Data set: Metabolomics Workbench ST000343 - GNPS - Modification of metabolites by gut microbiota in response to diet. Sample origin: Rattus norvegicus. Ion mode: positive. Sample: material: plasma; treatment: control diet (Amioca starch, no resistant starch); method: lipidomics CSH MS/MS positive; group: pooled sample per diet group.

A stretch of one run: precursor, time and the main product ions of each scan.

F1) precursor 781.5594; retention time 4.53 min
TALL (30-100%):
184.0723
MEDIUM (5-30%):
781.5522, 185.0764, 86.0962, 184.1383

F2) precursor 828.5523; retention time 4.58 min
TALL (30-100%):
828.5569, 769.4675, 645.4763, 254.0475
MEDIUM (5-30%):
779.0906, 770.7964, 793.6449, 646.4489, 730.3594, 171.1558, 380.9846, 430.7206, 631.2054, 705.7113, 663.8317, 745.5665, 162.9009, 260.2602, 769.6160, 623.5943, 214.0057, 359.2396, 197.8528, 536.0570, 299.2085, 527.7167, 442.8926, 756.9487

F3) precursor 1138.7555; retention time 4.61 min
TALL (30-100%):
1138.7473
MEDIUM (5-30%):
675.3309, 1004.2542, 563.2288, 953.5060, 619.2752, 731.4133, 785.4009, 732.4202, 732.8389, 43.9310, 637.1933, 402.8483, 221.9855, 122.0789, 841.3860, 656.9236, 897.4756, 1077.0638, 675.4176, 456.5341, 259.1822, 899.7952, 631.6035, 1125.7418, 756.5218, 204.8784, 675.5245

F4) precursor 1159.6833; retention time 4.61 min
TALL (30-100%):
1159.6848
MEDIUM (5-30%):
764.0605, 381.2228, 625.2830, 1016.9982, 331.8345, 1112.7025, 435.3831, 259.0334, 303.7750, 106.0647, 277.8426, 397.1053, 180.8781, 999.3636, 442.8918, 253.8173, 220.9597, 316.1729, 609.5312, 1124.1284
SHORT (0-5%):
878.2321, 438.9117, 484.6544, 336.2766, 720.0200, 40.9161, 296.1149

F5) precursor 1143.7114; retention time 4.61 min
TALL (30-100%):
1143.6978, 147.1142
MEDIUM (5-30%):
521.7307, 774.2079, 1126.7877, 277.0874, 462.7267, 468.2927, 1104.8381, 827.3684, 328.1013, 684.2253, 71.9920, 477.0760, 257.8976, 126.9565, 440.8874, 688.0922, 714.2979, 312.1209, 712.6409, 176.8294, 497.5743, 394.7166, 122.8353, 87.0979, 179.1518, 593.7378

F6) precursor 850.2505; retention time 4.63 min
TALL (30-100%):
355.0701, 371.0844, 429.1054, 281.0505, 356.0845
MEDIUM (5-30%):
445.1141, 341.0139, 433.2984, 553.1266, 503.1259, 259.7554, 177.9319, 366.9879, 519.1435, 440.4101, 728.5225, 356.1442, 429.2621, 326.8638, 477.2228, 566.0759, 129.9907, 84.9564, 557.3497, 454.3158, 298.7903, 490.1266, 149.1497

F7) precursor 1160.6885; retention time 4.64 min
TALL (30-100%):
589.9235, 911.2945, 1018.7228, 1092.1796, 196.7886, 728.1478, 628.2501, 56.9242, 492.6541, 1122.1271, 244.0763, 211.2503, 1122.0315, 216.9916, 309.3823, 121.8635
MEDIUM (5-30%):
924.3630, 510.9113, 562.5010, 520.8918, 60.0784, 916.2951, 360.6706, 298.0753, 1092.4436, 853.6682, 1092.2510, 504.8919

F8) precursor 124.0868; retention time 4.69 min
TALL (30-100%):
42.0353
MEDIUM (5-30%):
42.0669, 41.9440, 122.0538, 59.9090, 98.1326

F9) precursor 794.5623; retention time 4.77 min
TALL (30-100%):
184.0686
MEDIUM (5-30%):
543.5037, 667.4772, 725.5347, 726.5663, 197.1541, 86.0930, 303.8651, 666.4482, 184.1759, 649.3871, 684.6123, 542.4843, 364.8347, 189.9977, 635.6530, 108.8933, 773.7487, 279.8406, 630.8430, 354.4214, 618.2550, 501.5716, 74.9557
SHORT (0-5%):
508.5640, 184.2076, 660.3677, 761.2032

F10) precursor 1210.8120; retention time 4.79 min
TALL (30-100%):
259.1680
MEDIUM (5-30%):
1007.5853, 895.4626, 951.5243, 1063.6595, 1045.6665, 690.2951, 371.9388, 839.3769, 897.5803, 260.1786, 259.2857, 843.5126, 415.3108, 262.2025
SHORT (0-5%):
243.1743, 315.7133, 904.2832, 617.2340

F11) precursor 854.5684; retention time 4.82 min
TALL (30-100%):
854.5585, 795.4981, 671.5185
MEDIUM (5-30%):
672.4824, 86.0970, 833.3499, 796.5031, 649.5041
SHORT (0-5%):
817.0903, 184.0849, 592.4951, 671.6422, 796.5608, 796.1254, 184.8394, 608.4965, 818.4771, 671.8421, 849.2208, 549.0539, 609.7725, 324.9037, 456.8603, 475.0040, 727.3754, 495.8952, 659.2155, 677.2307

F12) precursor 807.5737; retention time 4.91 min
TALL (30-100%):
184.0711
MEDIUM (5-30%):
185.0764
SHORT (0-5%):
623.4869

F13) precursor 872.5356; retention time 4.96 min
TALL (30-100%):
804.5498, 621.4900
MEDIUM (5-30%):
824.2371, 745.4968, 406.3133, 855.5445, 146.9859, 96.0888, 320.1276, 386.6955, 547.9240, 746.4508, 494.2527, 601.8727, 621.6145, 445.7211, 744.0229, 217.1343
SHORT (0-5%):
767.3821, 620.1994, 174.9939, 495.1683, 199.9589, 855.6473, 512.7040, 867.7322, 463.6924, 550.1582

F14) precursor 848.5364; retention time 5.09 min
TALL (30-100%):
780.5436
MEDIUM (5-30%):
780.6398, 441.7695, 616.7563, 89.0499, 597.4918, 596.4960, 71.0734, 721.4432, 401.9966, 583.9258, 807.7847, 597.5411, 789.4669, 721.5312, 575.4940, 161.9781, 146.0097, 840.1230, 573.1263, 829.1537, 500.6905, 359.8490, 412.1017, 500.1016, 136.9577, 594.5917, 804.2787

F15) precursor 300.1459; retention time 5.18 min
TALL (30-100%):
106.0669, 87.0610
MEDIUM (5-30%):
45.0327, 132.0253, 93.0569, 162.0732, 118.9922, 89.9043, 180.0784, 147.0358, 45.0495, 186.8205, 51.0263, 193.9582, 243.0719, 162.1115, 220.1324, 247.8957

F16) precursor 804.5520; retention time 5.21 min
TALL (30-100%):
745.4781, 313.2679, 804.5546, 745.3839, 285.0612
MEDIUM (5-30%):
313.3014, 621.4799, 342.0542, 667.5560, 416.1230, 690.8227, 738.4462, 313.3419, 776.9761, 389.8612, 196.2482, 453.0190, 599.5242, 734.8775, 706.0023, 124.8537, 415.9985, 398.4345, 464.4850, 436.7847, 783.3132, 308.8820, 364.6748

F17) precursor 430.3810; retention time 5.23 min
TALL (30-100%):
165.0922, 164.0812, 430.3808
MEDIUM (5-30%):
166.0977, 164.1590, 205.1240, 413.3822, 105.0312, 377.1821, 137.0930, 136.0905, 165.2038
SHORT (0-5%):
158.0910, 164.1957, 165.1595, 121.0600, 191.1093

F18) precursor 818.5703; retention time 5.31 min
TALL (30-100%):
759.4956, 635.4924, 184.0834
MEDIUM (5-30%):
146.9795, 86.0929, 83.0872, 273.8648, 758.5251, 482.9358, 761.4421, 208.0104, 635.6046, 481.4600, 329.1930, 441.4662, 43.0334, 800.6401, 442.2872, 201.1136, 433.9913, 806.0125, 208.0506, 498.8383, 455.2826, 682.1379, 226.0950, 518.3246, 458.8070

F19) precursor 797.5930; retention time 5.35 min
TALL (30-100%):
184.0712
MEDIUM (5-30%):
185.0741, 797.5974, 186.0728

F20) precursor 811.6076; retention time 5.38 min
TALL (30-100%):
184.0733
MEDIUM (5-30%):
811.5997, 185.0777

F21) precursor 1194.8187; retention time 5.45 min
TALL (30-100%):
1194.8146
MEDIUM (5-30%):
729.2942, 731.4141, 259.1666, 785.3511, 841.4202, 897.4716, 563.2300, 675.3546, 953.5345, 619.2878, 899.5981, 260.1651
SHORT (0-5%):
843.5370, 787.4722, 673.9968, 954.5093, 800.2237, 954.5648, 842.4208, 752.5205, 785.5046, 823.4400, 729.4832, 133.0983, 1008.5797, 261.1835, 897.6505

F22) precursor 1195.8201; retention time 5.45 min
TALL (30-100%):
1195.8196, 729.2921, 785.3522, 563.2333, 841.4134, 731.4164
MEDIUM (5-30%):
619.2887, 675.3497, 730.2925, 897.4719, 786.3464, 842.4133, 898.4720, 953.5339, 787.4707, 954.5453, 843.5278, 732.4143, 564.2233, 259.1695, 899.6055
SHORT (0-5%):
676.3562, 620.2872, 415.1777, 163.1114, 900.5863, 879.4780, 260.1754

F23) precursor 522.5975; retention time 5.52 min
TALL (30-100%):
522.6045
MEDIUM (5-30%):
46.0628, 251.9457
SHORT (0-5%):
57.0674, 100.0877, 94.0613, 402.1577, 453.7035, 87.0577, 261.1274, 86.0981, 160.0976, 449.8455, 505.0077, 106.9955, 184.0905

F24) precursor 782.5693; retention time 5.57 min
TALL (30-100%):
782.5599, 184.0714, 723.4968
MEDIUM (5-30%):
599.4947, 146.9828, 86.0992, 86.1205, 109.1029, 604.5630, 158.1654
SHORT (0-5%):
680.7585, 688.6945, 398.8240, 150.1125, 298.8291, 295.0184, 355.9593, 173.8864, 454.3887, 577.4907, 709.2862, 599.5992, 190.8232, 438.6594, 171.9224, 643.4876, 657.5662

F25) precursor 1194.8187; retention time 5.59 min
TALL (30-100%):
1194.8080
MEDIUM (5-30%):
729.3015, 785.3436, 675.3606, 731.4056, 897.4735, 563.2231, 260.1685, 841.3915, 787.4835, 257.2340, 842.4042, 619.2991, 785.4850, 1035.8456, 843.5103, 856.0914, 1075.8026, 350.4202, 899.5945, 649.7976, 655.9745, 368.2873, 1116.0973, 953.5445, 528.0347, 899.6347, 721.9174

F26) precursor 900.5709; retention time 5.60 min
TALL (30-100%):
832.5765
MEDIUM (5-30%):
773.5054, 833.6006, 900.5704, 86.0902, 773.5623, 649.5167, 45.0451, 447.0164, 773.6176, 613.0120, 832.8467, 416.3925, 896.0314, 548.9075, 487.7693, 517.9987, 833.0271, 192.0795, 836.9065, 222.1223, 264.1898, 353.3196, 106.1355, 832.7130, 811.6181, 613.1177, 784.0225

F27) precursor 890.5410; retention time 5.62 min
TALL (30-100%):
832.5840
MEDIUM (5-30%):
146.9717, 241.1271, 369.0702, 347.8530, 46.9387, 469.5127, 773.5062, 804.8983, 201.8803, 101.0900, 74.8897, 243.1342, 678.3049, 768.3871, 205.8214, 205.0531, 165.1295, 100.0244, 831.5723, 202.9461, 119.1538, 752.2175, 210.8041, 861.6202, 341.3202, 861.3003, 306.1426

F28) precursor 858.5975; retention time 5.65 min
TALL (30-100%):
858.6071, 799.5277, 675.5172
MEDIUM (5-30%):
501.7852, 731.1931, 675.5670, 146.9971, 86.0929, 516.2513, 823.5233, 449.4915, 559.0861, 455.8749, 117.8577, 575.1960, 656.3640, 75.0008, 192.8120, 546.8226, 388.0348, 387.8424, 41.0045, 792.9059, 257.0165, 410.6787, 740.5300, 505.4980, 305.7403

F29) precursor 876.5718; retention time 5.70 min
TALL (30-100%):
808.5828
MEDIUM (5-30%):
809.5951, 625.5155, 876.5600, 749.5178, 808.6792, 67.0551, 483.6563, 869.5149, 407.2307, 162.8419, 808.7401, 620.4960, 519.8829, 556.0827, 603.5347, 677.1678, 625.5875, 390.9165, 636.3972, 535.0032, 296.1310, 249.8177
SHORT (0-5%):
869.8334, 146.9806, 373.8760, 492.5139, 224.2679

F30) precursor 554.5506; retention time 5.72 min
TALL (30-100%):
554.5457, 298.3069, 311.2905, 283.2597
MEDIUM (5-30%):
270.2752, 88.0735, 270.3131, 236.2253, 102.0918, 332.9146
SHORT (0-5%):
375.4190, 196.0148, 491.7312, 479.4964, 258.1653, 477.6618, 225.0524, 517.2267, 317.2975, 404.8764, 122.8928, 538.1666, 292.6858, 42.0340, 49.9405, 294.7038, 513.2119, 283.3098

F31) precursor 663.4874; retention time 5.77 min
TALL (30-100%):
663.4946, 359.2556, 551.3312
MEDIUM (5-30%):
495.2715, 607.3787, 89.0594, 233.1889, 633.1414, 183.9946, 585.1208, 542.8308, 383.1407, 247.1278, 193.9295, 396.9907
SHORT (0-5%):
135.1290, 117.9310, 411.5074, 57.9946, 458.4017, 528.4304, 411.6647, 108.9772, 248.9733, 347.4063, 488.6582, 337.6910, 116.0624

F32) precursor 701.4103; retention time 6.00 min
TALL (30-100%):
701.4070
SHORT (0-5%):
469.7906, 166.9650, 168.9750, 565.1606, 656.3663, 110.9525, 518.3700, 587.1402, 672.6609, 446.2104, 658.5974, 585.9562, 280.1747, 620.6607, 154.0086, 93.9977, 437.9743

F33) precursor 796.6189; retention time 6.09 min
TALL (30-100%):
184.0707
MEDIUM (5-30%):
116.1023, 348.1599, 607.4001, 289.2467, 601.5034, 254.9182, 754.5494, 662.3062, 423.4784, 641.4930, 528.5116, 583.7039, 686.6320, 440.6693, 93.9053, 373.6670, 618.6230, 66.0342, 215.2087, 477.4612, 74.9806, 375.3546, 364.4512, 74.0732, 524.7926, 52.9942, 426.1305

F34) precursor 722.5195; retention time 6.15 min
TALL (30-100%):
59.0602
MEDIUM (5-30%):
607.3781, 186.0547, 320.0821, 663.4573, 243.0392, 186.0843, 393.3595, 519.1173, 424.3536, 124.9907, 215.0402, 577.4873, 408.6571, 498.4200, 186.1459, 539.3886, 476.9209, 480.0495, 259.1632, 440.9333
SHORT (0-5%):
473.4401, 542.8934, 613.5896, 509.8594, 671.4686, 329.3291, 275.1211

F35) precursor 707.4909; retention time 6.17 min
TALL (30-100%):
45.0454
MEDIUM (5-30%):
551.3270, 124.9978, 607.3921, 495.8141, 697.7393
SHORT (0-5%):
157.0053, 295.9287, 444.2234, 495.2510, 575.1213

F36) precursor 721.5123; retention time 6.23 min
TALL (30-100%):
59.0598
MEDIUM (5-30%):
42.0398, 459.3380, 548.1127, 467.8707, 509.3276, 257.0683, 440.7430, 558.7607, 451.9934, 512.1713, 412.6734, 107.8945, 328.3400, 471.2464, 663.0252, 621.1868, 418.9984, 480.8684, 575.9276, 251.8173, 122.1466, 585.3854, 667.7535, 447.0966, 254.2212, 258.7379, 551.5877

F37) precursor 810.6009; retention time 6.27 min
TALL (30-100%):
184.0736, 810.6038
MEDIUM (5-30%):
627.5325, 751.5206, 130.1159, 86.0958, 104.1049, 308.8824
SHORT (0-5%):
591.9657, 146.9855, 200.2025, 752.5312, 801.2754

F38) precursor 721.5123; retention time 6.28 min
TALL (30-100%):
580.5370, 579.5350, 394.7196
MEDIUM (5-30%):
394.7722, 95.0836, 59.0614, 67.0570, 71.0813, 394.9041, 394.8336, 57.0707, 487.9353, 175.9828
SHORT (0-5%):
580.6931, 109.1009, 394.9486

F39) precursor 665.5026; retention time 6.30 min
TALL (30-100%):
553.3303, 165.0936, 496.2482, 608.4019, 609.4025, 202.0874, 605.4101, 286.8192, 609.3247
MEDIUM (5-30%):
609.4611, 497.1025, 552.3398, 526.9120, 330.7299, 401.9736, 122.9309, 140.8709, 381.9716, 403.9223, 496.3444, 135.8375, 119.1510, 303.3342, 250.8707, 137.8601, 464.6829, 318.7829, 105.8517

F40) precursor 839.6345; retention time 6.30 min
TALL (30-100%):
184.0737, 839.6425
MEDIUM (5-30%):
184.1337, 615.3465
SHORT (0-5%):
259.8480

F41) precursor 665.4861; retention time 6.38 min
TALL (30-100%):
552.3297, 553.3400, 609.9015, 497.2635, 496.2590, 552.3837
MEDIUM (5-30%):
551.3260, 496.2955, 344.8409, 455.4183, 98.8905, 45.0313, 309.1044, 498.4335, 610.5814, 382.9934, 496.4158, 282.0723, 210.1330, 498.5974, 630.8589, 491.4054, 497.4338, 472.1668, 303.8935, 323.0946, 121.9137, 268.7375

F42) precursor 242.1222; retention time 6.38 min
TALL (30-100%):
106.0665, 80.0471, 150.0427, 242.1247, 201.1332, 186.1053
MEDIUM (5-30%):
93.0545, 194.0177, 234.8413, 112.0074, 170.0602, 80.8821, 186.1368, 45.9800, 178.0544, 178.9221

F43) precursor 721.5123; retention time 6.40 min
TALL (30-100%):
59.0611, 580.5486
MEDIUM (5-30%):
60.0785, 69.0652, 579.5126, 327.3025, 95.0805, 407.2655, 153.0260, 408.1005, 665.0994, 551.3181, 419.9301, 614.6902, 357.1714, 493.7903, 260.1813, 303.1149
SHORT (0-5%):
721.5048, 458.1066, 426.0930, 474.9543, 435.9807, 495.2373, 321.6717, 181.0646, 210.9337, 701.4009

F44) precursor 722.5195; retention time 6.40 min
TALL (30-100%):
59.0631, 663.4618
MEDIUM (5-30%):
607.3900, 581.5411, 580.5341, 491.9276, 158.1850, 206.0849, 92.0776, 580.5938, 196.8925, 641.5510, 255.7978, 469.3999, 488.7351, 537.9936, 584.5228, 692.1965, 98.9248, 699.4850, 720.6989, 305.0882, 297.6891, 151.9549, 659.3988, 248.9280, 479.1194, 138.9686

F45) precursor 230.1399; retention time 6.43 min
TALL (30-100%):
42.0374, 90.0298
MEDIUM (5-30%):
157.0596, 148.0853, 124.0979, 117.9265, 141.1095, 90.0527, 108.0606, 223.1270, 42.0640, 123.0838, 49.0157

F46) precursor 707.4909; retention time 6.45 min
TALL (30-100%):
45.0458
MEDIUM (5-30%):
551.3290, 663.4674, 663.5472, 636.2235, 689.5117, 607.3937, 544.9440, 258.1289, 626.2518, 418.4005, 410.9720, 540.1979, 199.8511, 182.9394, 543.6714, 391.3411, 299.7247, 378.9062, 84.9671, 604.0001
SHORT (0-5%):
280.3259, 478.8057, 164.0615, 535.2532, 577.4349, 686.3918, 601.3491

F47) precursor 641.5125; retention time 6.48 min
TALL (30-100%):
641.5113
MEDIUM (5-30%):
520.1899, 373.0528, 637.9767, 541.0801, 548.6230, 565.6788, 399.4895, 456.5338, 408.2278, 361.2773, 156.0318, 441.7439, 204.2457, 590.8578, 252.0002, 559.2442, 112.0674, 511.1829

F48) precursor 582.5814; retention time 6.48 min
TALL (30-100%):
582.5851, 298.3081
MEDIUM (5-30%):
316.3096, 45.0472, 125.0961, 143.0137, 298.8224
SHORT (0-5%):
109.0741, 306.3623, 125.1314, 291.2719, 131.1447, 303.1744, 406.1760, 431.0289, 189.0224, 302.8766, 560.9755, 69.9115, 525.5685, 311.2883, 512.5998, 236.1103

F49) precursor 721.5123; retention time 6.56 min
TALL (30-100%):
59.0575
MEDIUM (5-30%):
693.9600, 547.6557, 59.0815, 672.1121, 655.9286, 281.1083, 637.4910, 613.9500, 302.0158, 468.8774, 371.7597, 291.0175, 539.8737, 524.7267, 271.2484, 84.8975, 132.0290, 325.2250, 197.7719, 495.2567, 339.9535, 149.1919, 682.6940, 675.0762, 680.5794, 457.9223, 655.1967

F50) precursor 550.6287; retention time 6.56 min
TALL (30-100%):
550.6319
MEDIUM (5-30%):
158.9595, 57.0748
SHORT (0-5%):
233.7862, 118.0878, 357.3477, 175.8766, 297.2929, 406.9062, 487.6689, 112.0600, 221.7548, 149.0937, 161.2117, 262.7076, 544.2601, 347.0103

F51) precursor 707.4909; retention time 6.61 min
TALL (30-100%):
45.0467, 552.3358
MEDIUM (5-30%):
171.8248, 542.3323, 198.8609, 610.0453, 628.0776, 525.1874, 355.3833, 489.6626, 421.0588, 362.9233, 162.1991, 215.8312, 359.6861, 69.8831, 599.4905, 281.7542, 705.1933, 104.8792, 650.6762, 459.5464, 121.1468, 415.4203, 460.3103, 426.0474, 243.9597, 200.8862
